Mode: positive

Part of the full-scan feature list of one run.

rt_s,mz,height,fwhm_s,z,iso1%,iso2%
879,550.522,2.5e1,5,-,-,-
879,510.488,2.6e1,7,-,-,-
879,314.270,2.6e1,6,-,-,-
879,566.555,2.6e1,4,-,-,-
879,504.444,2.3e1,4,-,-,-
879,526.509,2.3e1,5,-,-,-
879,512.502,1.6e1,5,-,-,-
879,241.890,1.6e1,4,-,-,-
880,145.953,2.7e1,5,-,-,-
880,568.567,2.6e1,6,-,-,-
880,112.511,2.4e1,3,-,-,-
880,142.989,2.2e1,4,-,-,-
880,302.964,1.5e1,5,-,-,-
880,637.297,6.8e1,3,-,-,-
880,243.885,5.0e1,3,-,-,-
880,468.441,2.8e1,4,-,-,-
880,550.510,2.8e1,5,-,-,-
880,620.601,2.7e1,9,-,-,-
880,602.544,2.3e1,6,-,-,-
880,662.648,2.1e1,10,-,-,-
880,644.609,1.7e1,6,-,-,-
880,654.321,1.6e1,6,-,-,-
880,674.638,1.3e1,5,-,-,-
881,520.480,3.5e1,4,-,-,-
881,144.980,2.2e1,7,-,-,-
881,650.652,1.3e1,3,-,-,-
881,551.536,1.9e1,3,-,-,-
882,637.290,6.6e1,3,1,49,9
882,494.465,3.8e1,6,-,-,-
882,115.966,2.8e1,7,-,-,-
882,466.440,2.5e1,5,-,-,-
882,478.426,2.3e1,3,-,-,-
882,554.545,2.1e1,8,1,57,-
882,530.452,1.9e1,7,-,-,-
882,137.960,1.5e1,2,-,-,-
882,569.577,1.1e1,4,-,-,-
882,157.082,3.5e1,31,-,-,-
882,539.186,3.2e1,9,-,-,-
882,564.543,2.8e1,4,-,-,-
882,540.537,2.3e1,4,-,-,-
882,630.569,1.6e1,7,-,-,-
883,506.460,3.1e1,14,-,-,-
883,466.429,3.0e1,13,-,-,-
883,490.433,2.0e1,9,-,-,-
883,165.986,1.7e1,10,-,-,-
883,143.063,1.4e1,3,-,-,-
883,595.590,1.3e1,5,-,-,-
884,530.469,2.8e1,4,-,-,-
884,512.514,2.6e1,7,-,-,-
884,542.541,1.6e1,4,-,-,-
884,505.244,7.2e1,24,-,-,-
884,594.574,3.3e1,4,-,-,-
884,110.016,1.7e1,8,-,-,-
884,101.008,1.3e1,10,-,-,-
885,551.519,1.5e1,3,-,-,-
885,596.598,3.0e1,5,-,-,-
885,532.483,2.6e1,8,-,-,-
885,575.523,1.8e1,7,-,-,-
885,647.625,1.3e1,4,-,-,-
886,581.568,1.6e1,4,-,-,-
886,617.581,1.3e1,5,-,-,-
886,447.245,6.1e1,10,-,-,-
886,508.473,4.2e1,6,-,-,-
887,184.980,6.8e1,10,-,-,-
887,494.463,4.6e1,5,-,-,-
887,532.474,3.5e1,8,-,-,-
887,541.200,2.5e1,5,-,-,-
887,100.009,2.0e1,17,-,-,-
887,610.605,2.0e1,5,-,-,-
887,481.445,1.9e1,3,-,-,-
887,528.533,1.8e1,6,-,-,-
887,522.490,4.6e1,5,-,-,-
887,546.495,3.4e1,13,-,-,-
887,538.518,3.4e1,18,-,-,-
887,578.553,3.1e1,7,-,-,-
887,241.883,1.9e1,6,-,-,-
887,593.567,1.8e1,4,-,-,-
887,466.261,1.7e1,5,-,-,-
888,507.257,7.3e1,17,-,-,-
888,245.881,2.9e1,7,-,-,-
888,595.581,2.2e1,5,-,-,-
888,138.972,2.0e1,9,-,-,-
888,511.500,1.8e1,2,-,-,-
888,497.480,1.6e1,10,-,-,-
888,675.663,1.4e1,5,-,-,-
888,529.246,1.2e1,5,-,-,-
888,518.460,3.7e1,7,-,-,-
888,579.554,2.2e1,4,-,-,-
888,586.532,2.0e1,5,-,-,-
888,637.634,1.7e1,4,-,-,-
888,690.679,1.4e1,6,-,-,-
889,243.880,6.0e1,9,-,-,-
889,574.512,3.0e1,6,-,-,-
889,646.628,2.3e1,8,-,-,-
889,636.619,2.3e1,3,-,-,-
889,110.011,1.3e1,5,-,-,-
889,141.979,4.3e1,14,-,-,-
889,562.524,3.4e1,3,-,-,-
889,606.580,3.2e1,7,-,-,-
889,642.584,2.1e1,6,-,-,-
